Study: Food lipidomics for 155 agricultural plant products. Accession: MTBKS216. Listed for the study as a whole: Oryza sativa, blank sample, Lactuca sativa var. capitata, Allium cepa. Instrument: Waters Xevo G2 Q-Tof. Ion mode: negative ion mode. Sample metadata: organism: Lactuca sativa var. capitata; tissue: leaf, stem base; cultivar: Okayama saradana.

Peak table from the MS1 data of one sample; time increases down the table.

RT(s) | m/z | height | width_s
574 | 224.897 | 1.7e2 | 3
574 | 112.995 | 2.1e2 | 2
574 | 226.900 | 1.7e2 | 2
575 | 694.421 | 1.8e2 | 2
575 | 195.810 | 2.2e2 | 3
575 | 199.809 | 2.2e2 | 2
575 | 1093.892 | 1.9e2 | 1
575 | 139.013 | 1.6e2 | 2
575 | 158.974 | 5.3e2 | 2
575 | 137.034 | 2.3e2 | 4
575 | 951.510 | 1.8e2 | 3
576 | 938.535 | 2.5e2 | 2
576 | 694.459 | 4.1e2 | 3
577 | 320.718 | 3.7e2 | 2
577 | 693.443 | 6.6e2 | 3
577 | 106.042 | 2.3e2 | 3
578 | 100.934 | 6.6e2 | 5
578 | 322.721 | 2.8e2 | 3
578 | 669.446 | 4.2e2 | 1
578 | 142.883 | 1.7e2 | 1
578 | 144.882 | 5.0e2 | 2
579 | 219.846 | 2.8e2 | 2
579 | 148.051 | 1.5e2 | 3
579 | 158.980 | 5.3e2 | 1
579 | 1002.823 | 4.2e2 | 2
579 | 938.541 | 2.0e2 | 2
579 | 150.064 | 1.9e2 | 2
579 | 691.423 | 2.9e2 | 1
579 | 106.044 | 2.5e2 | 2
579 | 672.463 | 6.5e2 | 1
579 | 197.807 | 2.5e2 | 5
579 | 112.988 | 2.3e2 | 1
580 | 182.837 | 2.6e2 | 1
580 | 1533.071 | 3.3e2 | 5
580 | 1532.082 | 1.9e2 | 4
580 | 100.931 | 2.7e2 | 2
580 | 937.535 | 4.1e2 | 5
580 | 697.491 | 3.5e2 | 2
580 | 144.882 | 2.9e2 | 5
580 | 187.935 | 2.2e2 | 2
580 | 1532.057 | 1.9e2 | 2
580 | 139.009 | 1.8e2 | 4
581 | 669.453 | 4.0e2 | 2
581 | 322.721 | 2.6e2 | 1
581 | 124.050 | 2.1e2 | 2
581 | 182.840 | 1.7e2 | 1
581 | 137.009 | 1.5e2 | 2
581 | 195.812 | 1.9e2 | 3
582 | 159.981 | 2.0e2 | 1
582 | 756.439 | 2.1e2 | 6
583 | 139.053 | 2.0e2 | 2
583 | 197.813 | 1.5e2 | 3
584 | 952.512 | 2.3e2 | 2
584 | 142.883 | 2.2e2 | 2
584 | 1004.842 | 3.7e2 | 4
584 | 938.537 | 2.9e2 | 2
584 | 158.973 | 3.6e2 | 3
584 | 951.511 | 2.0e2 | 4
585 | 197.806 | 2.2e2 | 2
585 | 100.937 | 4.6e2 | 1
585 | 195.810 | 3.6e2 | 2
586 | 694.456 | 3.8e2 | 5
586 | 124.048 | 2.6e2 | 2
586 | 142.887 | 2.4e2 | 3
586 | 763.454 | 2.1e2 | 1
586 | 106.041 | 2.0e2 | 2
586 | 793.441 | 1.6e2 | 2
586 | 669.447 | 3.9e2 | 8
586 | 187.942 | 3.3e2 | 3
586 | 182.840 | 2.0e2 | 2
587 | 696.467 | 5.8e2 | 2
587 | 697.483 | 3.8e2 | 2
587 | 673.473 | 2.9e2 | 1
587 | 320.717 | 2.4e2 | 3
587 | 201.962 | 2.9e2 | 1
588 | 672.469 | 4.6e2 | 2
588 | 938.543 | 1.9e2 | 1
588 | 699.499 | 1.4e2 | 2
588 | 158.895 | 3.9e2 | 1
588 | 111.016 | 3.0e2 | 2
588 | 756.432 | 1.6e2 | 1
588 | 734.461 | 2.0e2 | 4
589 | 144.883 | 2.6e2 | 1
589 | 150.065 | 1.5e2 | 3
589 | 146.878 | 2.0e2 | 2
589 | 952.508 | 1.8e2 | 2
589 | 124.054 | 1.7e2 | 4
589 | 780.446 | 1.5e2 | 3
589 | 113.001 | 1.5e2 | 3
589 | 139.008 | 2.1e2 | 3
590 | 194.086 | 3.6e2 | 2
590 | 137.009 | 1.8e2 | 4
590 | 672.461 | 6.6e2 | 2
590 | 134.040 | 1.8e2 | 1
590 | 123.057 | 4.1e2 | 2
590 | 324.711 | 1.7e2 | 3
590 | 938.513 | 2.2e2 | 2
591 | 758.456 | 3.0e2 | 1
591 | 1472.963 | 1.5e2 | 2
591 | 146.967 | 2.2e2 | 2
